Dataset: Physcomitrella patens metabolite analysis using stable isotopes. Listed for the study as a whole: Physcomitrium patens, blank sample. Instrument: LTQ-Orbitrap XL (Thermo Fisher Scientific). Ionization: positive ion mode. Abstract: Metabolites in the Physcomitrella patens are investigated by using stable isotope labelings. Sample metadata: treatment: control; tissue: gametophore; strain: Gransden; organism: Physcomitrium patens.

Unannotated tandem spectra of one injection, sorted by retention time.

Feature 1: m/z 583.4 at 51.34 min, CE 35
strong (>30%): 565.3
medium (5-30%): 209.2 221.3 233.3 261.0 275.3 289.3 311.3 345.3 351.2 359.4 363.3 365.3 375.3 377.2 387.3 443.2 490.7 491.5 509.4 523.3 547.4

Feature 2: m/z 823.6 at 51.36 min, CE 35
strong (>30%): 661.4
medium (5-30%): 569.5 643.5 662.5 805.4
weak (<5%): 521.2 537.5 551.4 568.8 570.5 577.5 587.4 659.4 663.5 685.5 703.5 751.5 769.4 787.0 787.6 806.6

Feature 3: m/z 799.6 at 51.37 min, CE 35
strong (>30%): 637.4
medium (5-30%): 619.5 781.6
weak (<5%): 527.5 545.4 563.5 635.5 649.5 679.4 703.4 727.7 745.6 763.5

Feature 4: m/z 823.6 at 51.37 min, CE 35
strong (>30%): 661.7 662.5
medium (5-30%): 570.5 644.4 806.4
weak (<5%): 460.4 551.4 552.5 569.5 578.6 588.3 643.4 659.6 660.7 674.5 686.6 704.5 752.4 769.9 770.6 788.6 805.5

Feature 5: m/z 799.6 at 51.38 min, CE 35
strong (>30%): 637.4 638.5
medium (5-30%): 782.5
weak (<5%): 545.5 546.6 602.8 619.8 620.6 635.7 649.7 650.6 680.5 746.6 763.6 764.5 781.7

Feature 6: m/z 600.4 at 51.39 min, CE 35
strong (>30%): 508.5 581.6 582.4
medium (5-30%): 209.3 211.1 221.2 222.3 223.2 234.3 255.3 269.1 285.3 299.3 360.4 362.2 363.3 490.3 507.2 557.2 564.3 567.4 585.4

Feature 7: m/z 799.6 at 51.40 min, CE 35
strong (>30%): 637.5
medium (5-30%): 619.4 638.6
weak (<5%): 497.2 527.4 545.3 546.4 563.6 602.6 620.5 635.5 649.5 745.6 763.5 764.4 765.2 780.9 781.6 782.6

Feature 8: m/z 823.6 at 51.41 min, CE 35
strong (>30%): 661.4
medium (5-30%): 569.4 643.5 787.6 805.4
weak (<5%): 551.4 565.4 577.6 587.5 659.5 673.5 685.5 703.5 751.5 769.4

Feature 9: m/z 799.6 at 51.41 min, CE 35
strong (>30%): 637.6 638.5
medium (5-30%): 620.5 636.8 764.6 782.6
weak (<5%): 527.4 545.4 546.5 619.5 635.5 650.6 661.7 662.6 680.6 727.6 745.8 746.5 763.5 781.6

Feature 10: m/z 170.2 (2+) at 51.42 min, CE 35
strong (>30%): 59.0 238.2 252.2 280.3
medium (5-30%): 58.1 60.0 140.6 253.2 266.2 281.2
weak (<5%): 72.0 86.1 92.1 112.6 114.2 152.0 182.3 210.2 226.2 239.4 268.3 282.2

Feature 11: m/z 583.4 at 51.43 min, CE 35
strong (>30%): 565.3
medium (5-30%): 221.2 233.2 249.1 311.4 345.4 351.3 363.1 375.4 377.3 443.3 491.4 547.4
weak (<5%): 167.0 291.2 349.2 359.3 365.3 387.4 490.6 555.3 566.1

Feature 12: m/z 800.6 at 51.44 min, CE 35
strong (>30%): 603.2 637.5 638.5 765.1
medium (5-30%): 585.4 602.2 619.5 639.6 747.3 763.5 764.3 781.5
weak (<5%): 351.3 545.5 563.4 604.1 620.5 635.4 679.5 745.6 782.4 783.4

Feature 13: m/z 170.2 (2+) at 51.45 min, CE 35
strong (>30%): 59.0 238.2 252.3 280.2
medium (5-30%): 58.0 60.0 140.7 253.3 266.3 281.2
weak (<5%): 86.1 92.1 112.7 114.1 141.4 153.2 182.2 210.3 211.2 225.4 239.2 282.4

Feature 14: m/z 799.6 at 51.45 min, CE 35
strong (>30%): 637.5
medium (5-30%): 619.4 781.4
weak (<5%): 527.3 545.6 563.3 635.5 649.7 661.5 679.7 727.5 745.6 763.5

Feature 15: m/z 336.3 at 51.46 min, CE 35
strong (>30%): 301.3 319.3
medium (5-30%): 226.2 240.3
weak (<5%): 149.2 156.2 170.1 177.2 179.2 184.2 189.3 191.3 198.2 210.3 212.3 224.2 235.2 238.3 252.2 254.3 266.3 280.3

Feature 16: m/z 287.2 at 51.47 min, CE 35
strong (>30%): 86.1 130.1 132.1 182.2 200.1 241.3 269.2
medium (5-30%): 112.0 126.2 144.1 146.2 189.2 227.1 228.2 229.2 245.3 259.3
weak (<5%): 159.3 214.9 217.3 231.3 272.2

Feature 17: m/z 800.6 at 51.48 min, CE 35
strong (>30%): 585.5 603.1 637.5 638.5 765.0
medium (5-30%): 601.8 619.2 639.6 747.5 763.6 781.4
weak (<5%): 497.2 545.6 567.3 584.8 604.3 620.5 635.5 745.4 746.5 766.0 782.3

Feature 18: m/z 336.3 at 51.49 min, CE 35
strong (>30%): 301.2 319.5
medium (5-30%): 212.2 226.3 240.2 252.4 318.8
weak (<5%): 123.1 149.2 161.2 170.3 175.1 184.2 196.2 198.2 221.2 224.3 235.2 238.3 254.4 266.3 280.4

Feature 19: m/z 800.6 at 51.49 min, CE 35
strong (>30%): 638.6 639.5
medium (5-30%): 507.3 535.3 585.4 586.4 603.8 604.5 621.6 637.5 681.6 765.6 766.4 782.9 783.6
weak (<5%): 491.5 545.8 611.4 641.3 651.6 747.5 765.0

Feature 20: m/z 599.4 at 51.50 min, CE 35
strong (>30%): 507.4 581.3
medium (5-30%): 197.2 209.2 221.2 223.2 233.4 235.3 237.2 272.9 275.4 287.2 299.3 361.3 373.3 377.3 391.4 431.4 441.4 539.3 563.4 571.4

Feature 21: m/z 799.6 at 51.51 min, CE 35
strong (>30%): 637.5
medium (5-30%): 763.3 781.5
weak (<5%): 323.5 491.6 527.5 545.6 619.6 635.6 638.3 649.5 679.4 727.5 745.3

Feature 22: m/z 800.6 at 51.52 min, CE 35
strong (>30%): 585.4 603.3 637.4 765.2
medium (5-30%): 602.6 619.4 638.5 639.5 747.5 763.4 764.5 781.0 781.7
weak (<5%): 503.1 504.4 545.5 601.4 620.4 635.7 745.1 746.5 782.6

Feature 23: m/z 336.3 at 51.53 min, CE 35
strong (>30%): 301.4 319.2
medium (5-30%): 226.2 240.3
weak (<5%): 121.1 135.2 142.2 156.2 170.2 184.3 189.2 198.3 205.2 212.3 221.2 224.3 235.2 238.2 252.2 254.2 266.3 280.2

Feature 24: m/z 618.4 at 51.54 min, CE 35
strong (>30%): 352.3 525.4 526.4 538.3 599.5 600.3
medium (5-30%): 221.1 225.2 287.2 299.2 311.3 325.2 365.4 378.2 391.3 431.4 472.3 511.3 537.7 581.6 582.4 598.9

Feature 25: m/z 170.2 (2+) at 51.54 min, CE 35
strong (>30%): 59.0 238.3 252.3 280.3
medium (5-30%): 58.0 60.1 140.6 253.3 266.2 281.3
weak (<5%): 86.1 92.0 112.7 114.1 141.3 182.1 184.2 210.2 225.4 239.3 268.4 282.4

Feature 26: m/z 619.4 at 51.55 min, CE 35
strong (>30%): 352.2 526.3 527.5 538.5 539.4 583.4 600.6 601.5
medium (5-30%): 221.2 224.9 325.3 353.3 365.4 378.5 391.3 392.3 393.3 437.3 472.5 473.4 525.0 619.5

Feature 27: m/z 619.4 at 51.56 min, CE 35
strong (>30%): 525.4 538.3 539.4 600.4 601.4
medium (5-30%): 221.1 225.1 299.2 325.2 352.3 353.3 391.1 392.2 472.3 473.2 481.3 526.4 527.5 581.5 582.4 583.3 599.4

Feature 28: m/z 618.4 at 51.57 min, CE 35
strong (>30%): 352.3 525.3 526.4 538.3 599.4 600.4
medium (5-30%): 197.2 209.3 221.1 225.3 287.3 299.3 325.2 364.4 365.4 378.3 389.4 391.3 392.3 472.3 581.5 582.5

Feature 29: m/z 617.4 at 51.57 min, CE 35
strong (>30%): 525.3 599.4
medium (5-30%): 221.2 581.3 598.8
weak (<5%): 197.1 207.2 209.2 223.2 225.1 287.3 299.4 364.2 365.4 377.4 391.4 415.4 417.2 431.4 511.4 543.3 563.5

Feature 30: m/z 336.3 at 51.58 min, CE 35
strong (>30%): 301.3 319.2
medium (5-30%): 240.3
weak (<5%): 149.1 156.2 163.1 170.1 184.3 189.2 198.2 205.3 207.2 210.1 212.3 224.3 226.1 235.2 238.4 252.2 254.3 266.3 280.4

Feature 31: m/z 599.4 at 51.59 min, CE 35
strong (>30%): 221.2 507.3 581.3
medium (5-30%): 180.9 191.1 209.2 223.2 247.1 251.3 289.3 299.3 343.2 365.3 377.3 387.3 391.4 419.2 431.3 525.4 541.4 543.3 563.4

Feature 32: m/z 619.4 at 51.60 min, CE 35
strong (>30%): 472.2 525.4 538.3 539.3 599.6 600.6 601.4
medium (5-30%): 221.1 225.2 234.2 287.2 299.3 325.2 352.2 353.3 391.2 473.3 481.4 526.4 581.3 582.3 583.3

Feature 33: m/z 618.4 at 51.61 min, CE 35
strong (>30%): 221.2 352.2 525.4 526.4 538.3 599.4 600.4
medium (5-30%): 225.0 299.2 311.4 325.3 364.5 365.4 389.5 391.3 437.4 459.3 472.4 481.4 511.5 581.5 582.5

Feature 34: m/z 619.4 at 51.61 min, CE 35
strong (>30%): 528.5 602.3 619.6
medium (5-30%): 221.2 313.4 352.0 353.1 354.4 393.4 394.3 527.5 539.4 540.3 561.3 566.4 584.5
weak (<5%): 380.3 438.5 447.4 483.5 546.7 600.8

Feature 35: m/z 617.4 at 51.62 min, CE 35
strong (>30%): 525.4 599.4
medium (5-30%): 221.2 581.5 598.6
weak (<5%): 197.2 209.2 223.3 225.1 233.2 299.3 364.3 377.2 391.3 416.4 417.4 431.3 459.3 507.5 511.3 559.4 580.8

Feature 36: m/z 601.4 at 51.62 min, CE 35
strong (>30%): 509.5 583.4
medium (5-30%): 209.2 221.2 301.4 393.4 491.3 508.8 565.4 582.7
weak (<5%): 181.1 203.2 207.2 223.2 235.2 247.3 275.3 287.2 357.3 375.4 377.3 425.3

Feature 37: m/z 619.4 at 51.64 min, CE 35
strong (>30%): 525.4 538.3 599.4 600.3 601.3
medium (5-30%): 221.1 225.2 299.2 325.3 352.2 353.2 391.4 472.3 473.3 481.3 526.4 527.5 539.3 581.4 582.5 583.4
weak (<5%): 392.2

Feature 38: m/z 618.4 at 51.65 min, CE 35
strong (>30%): 352.2 525.4 526.4 538.4 599.4 600.4
medium (5-30%): 209.3 221.2 225.1 325.2 364.4 365.4 378.3 389.4 391.1 431.4 437.4 472.4 511.2 563.4 581.5 582.4

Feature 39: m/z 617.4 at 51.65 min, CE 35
strong (>30%): 525.3 599.3
medium (5-30%): 221.2 581.4
weak (<5%): 197.1 207.2 209.3 223.2 225.2 233.2 247.2 287.3 299.3 364.4 377.3 391.4 417.2 431.3 459.3 511.5 543.4 563.4

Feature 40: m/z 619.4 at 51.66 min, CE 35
strong (>30%): 602.4 619.5
medium (5-30%): 221.3 222.2 225.2 301.2 313.4 353.3 354.1 366.4 394.4 433.6 437.3 438.3 527.5 528.4 539.4 540.4 562.2 584.5 601.7
weak (<5%): 561.3

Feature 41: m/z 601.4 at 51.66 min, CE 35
strong (>30%): 509.4 583.4
medium (5-30%): 209.2 221.2 393.4 491.4 508.7 565.5 582.6
weak (<5%): 203.2 207.3 223.3 286.2 287.3 301.3 349.4 375.4 377.3 391.3 421.4 527.3 547.6

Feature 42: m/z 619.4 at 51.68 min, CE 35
strong (>30%): 525.5 538.3 539.4 600.4 601.4
medium (5-30%): 221.2 225.2 299.2 325.3 352.2 391.4 392.3 472.3 473.3 481.4 524.8 526.4 527.5 581.4 582.7 583.5 599.4

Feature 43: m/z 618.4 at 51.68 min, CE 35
strong (>30%): 352.3 525.4 526.3 538.3 599.4 600.5
medium (5-30%): 221.1 225.2 299.3 325.3 364.3 365.3 389.2 391.3 472.3 511.3 581.4 582.4
weak (<5%): 197.2 233.3 377.5 437.3

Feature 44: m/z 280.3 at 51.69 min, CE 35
strong (>30%): 245.3 263.2
weak (<5%): 123.2 128.2 135.1 137.1 142.1 149.2 151.1 156.2 163.2 165.1 170.2 175.1 179.2 182.2 184.3 189.2 196.3 198.2 210.2 224.3

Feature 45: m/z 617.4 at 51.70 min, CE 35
strong (>30%): 525.4 599.3
medium (5-30%): 221.1 225.1 511.4 581.4
weak (<5%): 197.2 203.1 207.2 223.3 233.2 299.2 364.3 391.4 409.4 416.3 417.3 431.5 459.2 543.2 559.4 563.4

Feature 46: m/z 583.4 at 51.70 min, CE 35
strong (>30%): 491.4 565.4
medium (5-30%): 209.3 221.2 223.3 233.3 287.2 311.4 351.3 359.3 363.3 364.3 375.2 377.4 385.2 425.5 429.4 443.4 477.2 509.5 547.5 564.7

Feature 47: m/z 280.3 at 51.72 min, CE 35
strong (>30%): 245.3 263.2
medium (5-30%): 246.4 264.3
weak (<5%): 128.3 135.1 142.2 149.1 151.3 156.2 161.1 163.3 165.2 170.2 175.3 179.2 182.2 184.3 189.3 196.1 198.2 210.2

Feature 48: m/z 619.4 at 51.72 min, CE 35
strong (>30%): 352.3 526.5 527.4 539.4 600.5 601.4 619.5
medium (5-30%): 221.1 235.2 325.3 353.4 365.3 378.2 392.3 393.3 437.3 472.4 473.3 525.7 538.3 582.5 583.5

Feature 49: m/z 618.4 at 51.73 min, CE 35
strong (>30%): 352.3 525.3 526.4 538.5 599.4 600.3
medium (5-30%): 207.2 209.2 221.2 225.2 299.1 311.3 325.3 364.2 365.3 391.2 437.4 472.3 511.3 537.9 581.4 582.5

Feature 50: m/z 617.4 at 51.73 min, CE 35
strong (>30%): 525.3 599.2
medium (5-30%): 221.1 581.4
weak (<5%): 197.2 207.2 209.2 225.1 233.2 364.3 365.4 391.4 409.3 415.2 416.2 417.1 431.2 459.3 507.4 511.4 563.3 600.3

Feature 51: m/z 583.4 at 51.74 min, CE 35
strong (>30%): 491.4 565.3
medium (5-30%): 209.1 221.2 223.3 233.2 273.2 277.3 299.3 349.3 351.3 357.2 361.3 363.4 375.3 377.1 385.4 425.4 429.4 509.3 523.2 547.4

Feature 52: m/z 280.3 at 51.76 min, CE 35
strong (>30%): 245.2 263.2
medium (5-30%): 246.2 264.2
weak (<5%): 121.1 128.0 135.1 142.1 149.2 151.1 161.2 163.3 165.1 170.1 175.2 179.2 182.2 184.2 189.2 198.2 210.2 224.2

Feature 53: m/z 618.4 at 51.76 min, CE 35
strong (>30%): 352.4 525.5 526.3 538.3 599.5 600.3
medium (5-30%): 221.2 225.2 311.3 325.2 351.7 365.2 378.3 389.4 391.4 419.4 437.3 472.3 524.8 581.4 582.4 598.9

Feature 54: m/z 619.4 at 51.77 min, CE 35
strong (>30%): 352.2 526.3 539.4 600.6 601.4 619.5
medium (5-30%): 221.3 225.2 287.3 301.2 353.3 390.6 392.1 393.3 437.2 472.4 473.3 527.5 538.5 582.3 583.4 603.5

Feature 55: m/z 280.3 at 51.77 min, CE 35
strong (>30%): 246.2 264.3
medium (5-30%): 263.3
weak (<5%): 128.2 135.1 142.1 149.1 150.2 152.2 164.2 166.2 168.2 171.1 176.3 180.1 184.3 185.3 190.2 199.3 222.3 225.3 265.1

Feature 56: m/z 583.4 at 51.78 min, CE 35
strong (>30%): 491.4 565.3
medium (5-30%): 207.2 209.2 221.2 223.3 233.1 275.2 289.2 351.3 361.3 375.2 377.2 385.5 415.3 425.3 547.4
weak (<5%): 197.3 237.1 331.4 343.2 443.4

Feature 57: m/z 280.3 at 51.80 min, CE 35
strong (>30%): 245.3 263.2
medium (5-30%): 246.3 264.2
weak (<5%): 123.2 128.2 135.2 142.2 149.2 151.2 156.1 161.1 163.2 165.1 170.2 175.1 179.2 182.1 184.2 189.3 198.2 210.3

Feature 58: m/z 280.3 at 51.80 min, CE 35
strong (>30%): 246.1 264.2
weak (<5%): 109.1 135.1 142.1 150.1 156.1 163.1 164.2 165.2 166.2 168.2 176.2 180.1 183.2 184.3 185.2 190.2 199.3 211.2 222.2 265.1

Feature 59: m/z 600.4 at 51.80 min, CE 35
strong (>30%): 508.2 564.3 581.4 582.4
medium (5-30%): 195.0 197.2 207.2 209.2 221.1 233.2 247.2 255.2 299.4 360.3 363.2 364.4 365.3 391.3 490.4 507.3 549.3 563.5

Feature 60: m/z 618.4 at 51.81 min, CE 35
strong (>30%): 352.3 472.2 525.4 526.4 538.4 599.5 600.4
medium (5-30%): 221.2 299.2 311.2 325.2 365.3 391.3 394.3 437.3 582.4
weak (<5%): 225.3 234.2 247.2 263.2 287.2 481.5

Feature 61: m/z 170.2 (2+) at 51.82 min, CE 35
strong (>30%): 59.0 238.2 252.2 280.3
medium (5-30%): 58.0 60.0 114.1 140.7 153.0 239.3 253.3 266.2 281.2
weak (<5%): 72.1 86.2 135.2 182.2 210.2 225.2 226.2 268.3 282.4

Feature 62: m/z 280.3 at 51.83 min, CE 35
strong (>30%): 245.2 263.2
medium (5-30%): 246.3 264.2
weak (<5%): 109.2 121.1 128.1 135.2 142.2 149.1 156.2 163.2 165.2 170.2 175.2 179.1 182.2 184.3 189.2 196.3 198.2 210.3

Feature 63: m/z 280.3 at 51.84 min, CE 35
strong (>30%): 246.4 264.2
medium (5-30%): 245.8
weak (<5%): 128.2 135.2 136.1 149.1 150.2 157.2 162.2 164.2 166.3 170.2 171.3 176.2 180.2 182.2 185.2 199.3 211.3 222.4 265.1
